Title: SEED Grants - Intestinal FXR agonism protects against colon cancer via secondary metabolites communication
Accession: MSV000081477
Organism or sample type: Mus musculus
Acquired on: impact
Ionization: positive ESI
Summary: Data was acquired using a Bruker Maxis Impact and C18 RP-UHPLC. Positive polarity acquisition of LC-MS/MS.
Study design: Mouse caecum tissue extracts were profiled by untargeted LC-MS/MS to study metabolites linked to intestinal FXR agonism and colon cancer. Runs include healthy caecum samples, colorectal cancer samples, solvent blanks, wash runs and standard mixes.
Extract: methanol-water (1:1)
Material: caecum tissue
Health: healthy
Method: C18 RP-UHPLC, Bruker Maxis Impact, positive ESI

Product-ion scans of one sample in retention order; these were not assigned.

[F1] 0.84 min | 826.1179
Mass|Relative intensity
146.0588|2
188.0700|31
189.0737|4
205.0967|8
622.0288|100
623.0328|14

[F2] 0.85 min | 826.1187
Mass|Relative intensity
146.0587|2
188.0699|31
189.0728|4
205.0964|9
622.0285|100
623.0314|13

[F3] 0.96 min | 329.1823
Mass|Relative intensity
102.9802|6
105.0366|6
116.0711|10
127.0850|17
141.1013|28
149.0623|12
151.0855|10
169.0996|15
186.1253|31
213.1220|30
235.1433|14
277.1539|11
327.1909|100
329.1814|7

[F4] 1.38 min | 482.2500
Mass|Relative intensity
116.0669|13
132.0725|7
134.0934|6
172.1053|6
191.1246|6
201.0747|6
207.0588|10
212.0891|8
218.1161|100
237.1207|8
239.1492|10
265.1365|26
287.1011|7
326.1435|6

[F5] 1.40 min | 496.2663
Mass|Relative intensity
120.0797|7
130.0885|7
131.0871|8
136.0866|8
172.1104|40
204.1251|7
218.1181|100
225.1216|25
227.1352|6
243.1301|9
251.1350|7
279.1550|22
313.1747|8
331.1909|16

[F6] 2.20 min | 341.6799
Mass|Relative intensity
84.0451|8
86.0957|9
110.0714|100
167.0202|8
207.0904|10
221.0989|8
249.0994|21
261.1002|8
270.1172|8
279.1069|8
281.0874|11
288.1084|9
306.1223|17
324.1418|8

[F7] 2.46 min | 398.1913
Mass|Relative intensity
111.0763|14
136.0832|14
141.0672|10
197.1362|12
221.1276|10
291.1685|12
316.1692|18
319.1606|10
334.1816|41
352.1881|100
353.1567|11
353.1889|14
354.1959|16
398.1909|54

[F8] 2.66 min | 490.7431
Mass|Relative intensity
120.0814|47
121.0827|16
127.0501|16
157.0620|14
166.0630|15
172.0721|15
173.1287|100
177.1007|26
201.1281|18
205.0977|14
229.1022|14
231.0972|17
234.1445|18
331.1220|16

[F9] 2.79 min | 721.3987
Mass|Relative intensity
84.0810|8
136.0769|14
167.0840|9
175.1195|12
186.0787|8
216.0986|9
221.1331|8
275.0805|8
306.1454|23
377.1484|18
399.1262|17
622.0366|23
719.6734|8
721.4003|100

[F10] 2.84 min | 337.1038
Mass|Relative intensity
105.0664|10
120.0781|24
128.0741|14
132.0771|10
146.0584|49
146.0941|33
164.0301|10
167.0201|14
188.0706|100
189.0724|15
192.1014|28
205.0956|13
256.0863|10
292.1560|12

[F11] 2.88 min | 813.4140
Mass|Relative intensity
147.1095|12
264.1299|9
275.0963|14
292.1269|17
294.1836|35
393.2495|9
403.1583|9
404.1515|13
421.1711|33
520.2391|13
521.2409|9
795.4045|19
796.3967|19
813.4136|100

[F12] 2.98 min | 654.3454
Mass|Relative intensity
155.0800|10
187.0697|13
197.1280|8
212.1379|26
213.1450|7
240.1331|15
243.1355|11
256.1295|9
284.1239|65
285.1237|7
300.1514|9
318.1669|9
415.2177|100
416.2206|30

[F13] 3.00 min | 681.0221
Mass|Relative intensity
128.0719|10
156.0695|10
185.1614|17
213.1234|17
221.0930|12
230.1117|11
231.1356|38
275.1219|12
281.1121|18
299.1235|23
311.2093|10
339.2011|11
546.3229|15
622.0301|100

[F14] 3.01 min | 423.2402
Mass|Relative intensity
110.0687|6
112.0858|16
157.1087|5
199.1069|6
241.1298|18
242.1299|6
258.1583|4
269.1246|5
286.1516|9
312.1648|13
329.1942|25
384.1523|21
401.1776|100
402.1804|20

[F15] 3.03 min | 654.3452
Mass|Relative intensity
136.0773|11
138.0589|8
187.0698|12
212.1379|28
216.0952|9
217.1149|7
240.1338|10
243.1312|21
261.1460|7
284.1240|42
285.1227|7
369.2077|7
415.2198|100
416.2213|34

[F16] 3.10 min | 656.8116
Mass|Relative intensity
110.0693|14
136.0743|25
199.1411|28
212.1368|24
213.0953|17
227.1356|12
230.1118|100
231.1200|23
244.1313|15
253.0916|27
284.1219|31
318.1261|16
415.2183|19
423.2018|21

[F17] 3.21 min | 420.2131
Mass|Relative intensity
98.0981|11
103.0511|8
120.0815|27
146.0960|100
147.1009|8
148.0774|8
167.0278|9
175.0895|8
179.0712|12
193.0934|8
199.0523|8
214.0739|10
225.0777|18
245.1659|34

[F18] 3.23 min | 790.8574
Mass|Relative intensity
102.0543|14
120.0787|18
199.0729|20
216.0988|100
226.0806|23
244.0921|80
258.1469|18
374.1327|15
388.2536|14
391.1597|35
560.3048|38
659.3682|19
774.3972|32
790.8575|16

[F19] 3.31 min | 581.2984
Mass|Relative intensity
120.0804|80
121.0842|8
225.1701|13
231.1127|8
265.1543|20
270.1924|8
283.1587|10
296.2074|6
313.2354|11
314.1328|5
340.6729|7
368.1913|15
385.2193|100
386.2215|19

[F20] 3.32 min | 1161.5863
Mass|Relative intensity
169.0676|4
319.1566|4
385.2211|29
386.2209|6
558.2019|5
696.1869|4
698.3492|8
747.3205|4
808.9288|4
856.7014|6
861.3547|4
918.6970|4
1159.0717|4
1161.5872|100

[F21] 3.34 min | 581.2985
Mass|Relative intensity
112.0850|8
120.0802|100
121.0821|11
225.1778|9
265.1555|19
269.1611|8
270.1889|10
283.1548|10
313.2365|11
314.1321|7
340.6689|7
368.1934|20
385.2183|97
386.2276|18

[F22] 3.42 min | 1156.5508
Mass|Relative intensity
217.1168|34
331.1622|21
516.2695|14
527.2162|17
614.2451|23
699.3278|17
709.3207|27
727.3265|29
808.3921|14
826.3981|39
827.3951|23
940.4358|46
941.4378|22
1156.5486|100

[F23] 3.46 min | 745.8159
Mass|Relative intensity
86.0972|16
120.0799|91
173.1266|70
201.1236|26
213.0874|16
219.0776|16
219.1491|100
231.0977|25
247.1422|44
262.1164|17
361.1907|19
645.7698|16
660.3867|49
660.8866|37

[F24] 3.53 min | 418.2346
Mass|Relative intensity
146.0968|9
166.0898|10
175.0884|9
180.1015|7
193.0972|53
194.0981|8
205.0959|16
249.1591|28
250.1628|8
292.2298|9
293.1482|25
294.1561|100
295.1605|22
418.2353|17

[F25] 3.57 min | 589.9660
Mass|Relative intensity
136.0731|27
147.1123|20
159.0924|34
187.1430|100
188.1461|29
217.1357|23
229.0980|21
244.1193|21
245.1290|24
344.1178|26
386.2142|25
423.1943|28
457.2002|30
588.3624|49

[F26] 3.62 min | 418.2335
Mass|Relative intensity
146.0945|32
179.0681|12
180.0981|17
193.0982|65
194.0802|13
194.1031|17
205.0946|16
207.1118|15
249.1580|56
259.1782|12
275.1421|15
293.1488|30
294.1571|100
295.1588|23

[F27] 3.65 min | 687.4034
Mass|Relative intensity
197.1298|12
200.1386|100
216.0978|18
228.1353|45
242.1497|18
243.1332|15
260.1632|25
280.1756|12
342.2165|14
348.1974|16
371.0935|12
425.2112|15
622.0312|14
623.0303|12

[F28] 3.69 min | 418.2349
Mass|Relative intensity
159.0900|10
180.1036|14
188.0687|13
193.0962|98
194.1035|11
205.0975|28
227.1187|11
247.1440|22
249.1595|56
293.1466|11
294.1565|100
295.1668|15
321.1807|40
418.2316|79

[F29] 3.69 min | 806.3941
Mass|Relative intensity
133.0607|9
136.0780|11
159.0959|5
181.0966|7
213.0858|13
230.1130|100
231.1167|9
253.0901|6
272.1747|9
308.1742|5
357.1928|6
359.1572|9
579.3339|5
722.3622|9

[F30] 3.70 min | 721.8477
Mass|Relative intensity
120.0832|6
159.0935|7
211.1446|7
231.0585|16
233.1247|6
279.1327|100
280.1342|25
284.1366|15
354.1511|6
465.2441|9
571.2988|11
571.8051|9
622.0266|8
714.4169|6

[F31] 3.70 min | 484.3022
Mass|Relative intensity
110.0716|26
156.0754|36
181.1296|9
196.1079|7
244.1170|8
257.1265|10
361.1638|6
384.2092|9
385.2081|8
436.2798|8
438.2919|30
440.3026|7
482.2854|8
484.3004|100

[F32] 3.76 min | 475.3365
Mass|Relative intensity
100.0232|15
139.1093|20
142.0827|16
145.1042|14
151.1104|23
155.1089|16
156.0818|14
158.0927|16
170.0600|21
183.0997|26
211.1315|31
229.1545|17
293.2115|100
401.1667|17

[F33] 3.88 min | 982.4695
Mass|Relative intensity
199.1083|15
215.1386|11
227.1022|45
229.1178|21
298.1395|16
356.1451|41
387.1880|14
455.2148|12
473.2236|100
474.2259|20
500.2722|19
694.3168|10
797.4012|43
798.4077|17

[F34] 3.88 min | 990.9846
Mass|Relative intensity
199.1082|13
215.1417|12
227.1002|32
229.1165|20
254.1494|12
272.1591|13
298.1381|14
356.1440|54
387.1865|20
473.2247|100
474.2288|30
500.2725|38
797.4034|48
798.4024|19

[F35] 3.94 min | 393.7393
Mass|Relative intensity
84.0429|8
86.0980|14
110.0735|8
129.0668|9
141.1017|14
155.1181|25
183.1119|25
200.1382|100
201.1218|7
216.0987|9
228.1332|17
259.1439|6
284.1670|6
323.2095|6

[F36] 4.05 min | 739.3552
Mass|Relative intensity
120.0809|47
129.1022|36
130.0655|55
147.1109|28
159.0906|21
180.0968|29
256.1447|29
309.1094|31
385.2193|25
513.3539|46
634.7950|26
635.3552|24
635.8452|23
739.3500|100

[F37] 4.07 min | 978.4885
Mass|Relative intensity
212.1027|8
216.0966|13
219.1342|13
317.1480|7
329.1819|8
425.1767|7
482.1985|14
664.3470|10
692.3354|32
693.3385|11
777.4239|13
805.4185|100
806.4203|43
807.4230|10

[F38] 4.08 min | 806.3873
Mass|Relative intensity
201.1203|60
219.1335|84
245.0790|57
247.1414|61
262.1194|50
361.1858|51
405.2302|95
414.2338|54
414.7332|49
461.7743|71
514.2883|64
613.3288|100
614.3288|52
726.4153|99

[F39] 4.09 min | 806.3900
Mass|Relative intensity
120.0810|47
201.1251|28
219.1404|84
247.1440|45
361.1873|53
401.1767|50
405.2296|57
414.2321|40
461.7718|28
500.2469|57
514.2893|33
613.3287|100
614.3384|44
726.4125|77

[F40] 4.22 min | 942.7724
Mass|Relative intensity
136.0746|23
233.1618|54
249.1602|23
261.1600|100
262.1622|28
374.2482|31
375.2490|20
817.8566|26
858.4561|24
874.9034|48
884.4182|20
939.9448|20
940.4469|47
942.7737|59

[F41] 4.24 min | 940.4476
Mass|Relative intensity
120.0806|17
136.0737|54
214.1538|14
233.1639|54
245.1841|36
261.1593|100
262.1600|26
373.2440|20
374.2426|55
375.2454|16
379.2002|15
537.2988|16
874.8942|16
940.4448|22

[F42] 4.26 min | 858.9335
Mass|Relative intensity
183.1486|58
219.1336|48
240.1712|28
244.0944|20
254.1171|19
268.1633|28
341.1458|23
426.2363|59
447.2669|15
454.2303|100
539.3174|34
540.3176|18
567.3124|52
568.3107|16

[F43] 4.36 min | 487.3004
Mass|Relative intensity
139.1100|19
151.1087|14
155.0798|32
196.1122|12
197.1186|81
198.1221|26
201.0848|21
211.1311|21
293.2114|17
309.1805|13
441.2969|12
484.3036|100
485.3067|55
487.3026|16

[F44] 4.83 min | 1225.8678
Mass|Relative intensity
159.1138|3
337.2549|7
343.2607|3
355.2626|81
356.2661|19
357.2690|4
373.2733|100
374.2762|24
375.2780|3
391.2829|15
392.2867|4
409.2913|2
817.5763|2
818.5859|2

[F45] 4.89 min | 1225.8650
Mass|Relative intensity
337.2531|9
353.2491|4
354.2520|2
355.2624|59
356.2664|10
371.2542|2
373.2743|100
374.2754|22
375.2768|3
391.2839|12
392.2853|4
817.5745|2

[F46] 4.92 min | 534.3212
Mass|Relative intensity
123.0305|7
159.1192|8
230.1206|12
242.1289|7
277.2155|12
355.2574|9
386.9503|7
392.1277|9
515.3834|12
516.2997|11
517.4227|8
531.3004|12
532.3548|12
534.3207|100

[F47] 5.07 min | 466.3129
Mass|Relative intensity
135.1112|10
205.1537|6
258.1553|5
297.1859|5
308.1822|23
314.2220|5
317.2108|6
334.2480|5
335.2191|11
353.2314|24
354.2397|7
411.0848|7
448.3085|16
466.3148|100

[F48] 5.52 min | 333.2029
Mass|Relative intensity
105.0335|36
116.9810|6
123.1233|6
137.0999|7
144.0237|7
149.0582|100
162.9647|6
171.1186|6
218.8752|8
221.0252|6
228.1154|8
251.0326|6
276.0457|9
331.2095|42

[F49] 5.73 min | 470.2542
Mass|Relative intensity
101.0584|3
127.1095|3
145.1021|6
151.0560|4
162.0959|3
183.1015|17
196.1115|26
197.1170|100
198.1207|22
292.0863|3
326.1963|3
349.1369|3
351.1941|5
369.1923|4

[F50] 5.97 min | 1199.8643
Mass|Relative intensity
413.2657|6
415.2812|100
416.2844|25
417.2874|3
433.2918|28
434.2952|7
807.5721|20
808.5759|10
809.5801|3

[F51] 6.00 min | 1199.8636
Mass|Relative intensity
169.1308|5
269.1573|5
413.2652|59
414.2687|13
415.2099|4
415.2839|100
416.2831|27
417.2859|6
419.1872|24
433.2966|26
434.3000|10
681.7335|4
807.5733|11
808.5847|5

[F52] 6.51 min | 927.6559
Mass|Relative intensity
317.1792|15
335.1889|72
336.1928|12
353.2000|100
354.2051|18
371.2103|18
372.2115|4
595.4017|43
596.4081|13
597.4117|4
613.4133|21
614.4155|7
631.4257|13
632.4270|7

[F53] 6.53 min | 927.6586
Mass|Relative intensity
243.1133|4
317.1812|14
335.1886|55
336.1973|10
353.2000|100
354.2049|17
355.2055|3
371.2079|19
372.2112|5
595.4049|28
596.4092|9
613.4170|15
614.4124|7
631.4238|11

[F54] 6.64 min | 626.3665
Mass|Relative intensity
171.0064|5
286.0675|8
292.2993|31
293.3051|6
310.3124|5
317.2089|6
390.2812|5
534.3198|9
535.3188|6
541.0121|11
542.0117|7
622.0272|12
623.0297|100
624.0314|34

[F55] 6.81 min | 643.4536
Mass|Relative intensity
317.2079|15
318.2104|3
349.2343|100
350.2373|17
351.2440|2

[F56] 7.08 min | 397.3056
Mass|Relative intensity
149.0115|19
170.9953|28
174.9905|35
185.0102|41
189.0044|58
199.0254|25
203.0208|41
215.0585|30
335.1642|41
337.1817|55
353.1748|28
354.1945|21
355.1917|100
356.1939|22

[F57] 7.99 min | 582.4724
Mass|Relative intensity
102.0903|10
115.0389|3
123.1159|12
311.2938|39
312.2967|7
368.3506|100
369.3548|20
370.3609|3
394.3672|4
402.1896|4
558.0157|2
582.4716|13

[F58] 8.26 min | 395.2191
Mass|Relative intensity
116.9723|22
130.9998|23
148.9615|44
149.0090|26
158.9946|37
173.0100|38
174.9897|100
176.9853|36
177.0044|46
181.0496|31
185.0093|33
189.0055|79
191.0011|51
313.1665|24

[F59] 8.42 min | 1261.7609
Mass|Relative intensity
96.0488|2
126.0562|4
138.0545|6
144.0642|7
155.0712|3
168.0668|3
186.0749|31
204.0850|62
205.0880|4
366.1416|100
367.1429|13
554.5062|4
572.5290|10
573.5286|3

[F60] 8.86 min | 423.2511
Mass|Relative intensity
116.9748|24
148.9612|24
153.0204|23
158.9934|36
170.9925|31
173.0071|33
174.9892|100
176.9877|43
177.0018|44
181.0499|27
189.0060|97
191.0203|26
203.0215|24
395.2298|23

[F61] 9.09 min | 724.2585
Mass|Relative intensity
185.0749|5
249.0008|7
329.0960|5
367.1420|5
373.2339|5
415.0976|5
415.2148|5
620.6073|5
669.1989|6
683.2300|100
684.2324|32
685.2355|35
686.2416|19
721.4725|6

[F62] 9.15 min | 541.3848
Mass|Relative intensity
163.0737|14
175.1147|6
177.0874|28
189.1224|7
203.1422|9
205.0852|7
219.1644|6
221.1194|8
248.1365|9
256.2590|7
276.1664|7
284.2997|6
539.3716|10
541.3860|100

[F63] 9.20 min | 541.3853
Mass|Relative intensity
93.0705|4
163.0754|4
177.0885|33
178.0932|5
203.1423|5
205.0804|9
219.1014|6
233.1132|5
271.2611|19
272.2647|6
276.1674|18
308.1605|8
539.3705|7
541.3858|100

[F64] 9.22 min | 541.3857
Mass|Relative intensity
145.1008|6
151.0449|5
163.0757|3
166.0583|6
177.0896|23
219.1015|7
219.1674|3
227.1670|4
248.1373|5
275.1645|4
276.1710|21
277.1725|5
539.3694|5
541.3840|100

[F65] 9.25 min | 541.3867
Mass|Relative intensity
139.0362|3
163.0703|2
166.0600|5
177.0864|10
179.0669|2
198.0474|5
205.0830|7
219.0987|10
276.1667|11
288.2055|3
289.2068|2
308.1605|5
539.3705|3
541.3857|100

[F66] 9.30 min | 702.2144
Mass|Relative intensity
223.0630|56
224.0629|16
225.0448|28
285.0102|39
299.0616|82
300.0608|17
355.0696|100
356.0710|31
357.0670|20
359.0291|62
360.0323|19
371.0997|28
373.0817|17
429.0863|22

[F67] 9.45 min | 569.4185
Mass|Relative intensity
109.0998|10
164.9161|13
175.1160|8
177.0873|22
275.1529|14
276.1721|17
282.2794|24
283.2826|10
284.2928|12
301.2949|9
304.2124|10
311.2961|17
567.4047|31
569.4135|100

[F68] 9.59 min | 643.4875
Mass|Relative intensity
109.1072|8
184.8882|11
193.1212|10
205.1154|14
207.1430|10
237.0734|8
253.1448|9
291.1524|9
293.1713|12
332.2320|10
333.2406|11
640.4498|10
641.4744|94
643.4909|100

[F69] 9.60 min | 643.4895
Mass|Relative intensity
191.1391|9
207.1367|8
223.2051|12
233.1441|8
235.1333|14
249.1497|15
284.8203|9
300.2896|16
332.2280|8
333.2367|15
348.2208|10
640.4587|18
641.4744|88
643.4922|100

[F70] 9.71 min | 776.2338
Mass|Relative intensity
167.0553|15
223.0641|31
225.0435|19
281.0511|13
285.0085|26
299.0609|58
300.0632|14
341.0180|14
355.0695|100
356.0697|30
359.0298|52
371.1006|27
373.0829|22
429.0889|20

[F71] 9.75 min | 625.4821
Mass|Relative intensity
331.9525|3
332.2324|5
333.2380|3
393.9701|4
455.9880|4
456.9837|3
477.9875|4
540.0069|15
541.0098|4
558.0144|4
622.0300|100
623.0313|50
623.4644|5
625.4772|11

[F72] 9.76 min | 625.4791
Mass|Relative intensity
331.9516|4
351.9597|3
393.9715|7
415.9715|4
455.9869|3
475.9967|6
477.9859|5
540.0054|10
541.0056|5
558.0162|6
622.0284|100
623.0319|46
623.4651|6
625.4821|20

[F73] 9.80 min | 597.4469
Mass|Relative intensity
138.1365|6
177.1631|8
183.1085|8
191.1030|21
194.0922|6
205.1452|9
284.2947|6
302.1818|9
304.1878|9
364.2198|6
365.2213|6
432.2558|9
595.5016|10
597.4528|100

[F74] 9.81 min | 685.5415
Mass|Relative intensity
209.1494|9
237.2167|7
263.1649|7
279.2258|7
291.2314|7
317.2410|25
351.1767|7
392.3010|12
526.3928|7
540.4402|7
625.4778|8
656.4582|7
683.5177|9
685.5359|100

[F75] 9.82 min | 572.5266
Mass|Relative intensity
252.2652|11
264.2685|27
265.2516|16
270.2825|10
275.1581|5
282.2800|100
283.2828|20
300.2906|37
301.2895|7
536.5068|24
554.5112|18
555.5241|14
569.4133|14
570.4065|7

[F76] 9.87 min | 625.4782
Mass|Relative intensity
261.1447|3
332.2309|7
393.9657|3
455.9880|3
475.9983|3
477.9882|7
540.0016|17
541.0126|5
558.0144|6
622.0286|100
622.1238|3
623.0323|42
623.4653|27
625.4770|49

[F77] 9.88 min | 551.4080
Mass|Relative intensity
173.0946|59
191.1056|21
243.1366|13
250.2468|6
258.1587|100
259.1622|20
268.2627|5
277.1421|10
300.2942|6
316.2409|41
317.2353|10
348.2284|7
349.2323|5
551.4042|41

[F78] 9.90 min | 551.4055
Mass|Relative intensity
173.0918|56
174.0934|12
184.8866|13
191.1075|31
201.0867|10
243.1351|15
258.1594|100
259.1653|28
260.1662|16
277.1400|19
316.2345|73
317.2395|10
348.2242|38
551.4041|91

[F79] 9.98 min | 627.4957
Mass|Relative intensity
191.1420|3
219.1385|3
249.1452|4
259.2055|4
303.1905|2
317.2444|4
331.2264|3
332.2314|8
333.2369|3
334.2462|5
364.2202|3
366.2351|4
625.4810|56
627.4946|100

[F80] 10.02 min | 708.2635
Mass|Relative intensity
433.1234|3
651.2157|8
652.2138|4
653.2051|4
667.2368|100
667.7355|6
668.2400|38
668.7416|5
669.2330|50
670.2327|19
671.2111|6
685.2473|10
687.2510|4
708.2674|4

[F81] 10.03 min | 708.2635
Mass|Relative intensity
433.1228|4
435.1171|4
611.1711|4
651.2030|15
653.2069|5
667.2382|100
667.7372|5
668.2401|43
669.2354|57
670.2354|13
671.2183|9
685.2523|8
686.2500|8
687.2460|5

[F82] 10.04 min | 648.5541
Mass|Relative intensity
148.0028|24
153.0510|18
177.0725|19
187.1430|17
274.1777|16
293.2507|16
319.2497|19
332.2391|30
515.4322|17
585.4982|15
587.4937|16
588.5190|16
645.5048|100
646.5078|80

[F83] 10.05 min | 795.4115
Mass|Relative intensity
197.0697|3
221.1715|3
261.2257|4
334.2499|4
336.2870|3
601.4933|4
619.4830|3
625.4786|26
625.5339|3
626.4836|13
627.4954|100
628.4974|38
629.5104|10
717.5526|3

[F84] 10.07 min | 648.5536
Mass|Relative intensity
140.0688|19
201.1640|17
264.2639|22
279.2287|19
284.8127|17
293.2501|19
294.2489|18
332.2325|26
333.2353|20
489.3885|30
587.4912|19
613.5088|17
645.5059|100
646.5036|59

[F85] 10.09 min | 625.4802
Mass|Relative intensity
189.1255|5
195.0990|3
219.1336|7
233.1509|17
234.1549|4
261.1482|3
275.1588|4
332.2319|13
364.2227|3
475.9955|3
540.0023|5
622.0296|41
623.0285|15
625.4805|100

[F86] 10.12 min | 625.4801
Mass|Relative intensity
165.0895|4
189.1222|3
219.1345|4
233.1509|12
261.1451|6
275.1588|7
289.1758|3
332.2326|12
364.2222|5
477.9916|4
540.0051|9
622.0284|56
623.0314|25
625.4795|100

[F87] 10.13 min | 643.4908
Mass|Relative intensity
95.0842|13
120.0866|6
223.1400|6
243.2122|7
244.8510|6
248.1818|7
279.1717|6
331.2605|8
332.2285|11
516.4189|7
589.5240|7
641.4725|10
641.5220|14
643.4907|100

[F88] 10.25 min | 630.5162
Mass|Relative intensity
144.1127|3
149.1324|6
176.0275|3
183.1563|3
230.9882|3
261.1552|3
264.1634|3
277.1734|5
355.0606|5
371.9394|3
627.4950|87
628.4012|5
628.4977|100
630.5133|50

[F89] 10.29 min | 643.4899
Mass|Relative intensity
81.0666|9
105.0702|10
277.2143|9
284.8615|8
303.2300|12
303.9050|9
308.2267|9
333.2371|26
334.2321|11
420.3867|12
640.5175|13
641.4669|12
641.5213|24
643.4868|100

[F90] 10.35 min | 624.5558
Mass|Relative intensity
393.9699|3
413.9740|2
455.9953|4
457.9792|2
475.9932|3
477.9887|5
540.0060|14
558.0144|6
622.0286|100
623.0316|16

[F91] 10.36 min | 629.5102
Mass|Relative intensity
90.9758|2
133.1006|3
147.1188|2
175.0347|3
198.8606|2
217.1573|2
223.0669|2
249.1456|2
303.1993|2
331.2194|4
355.0684|5
626.4944|3
627.4965|85
629.5133|100
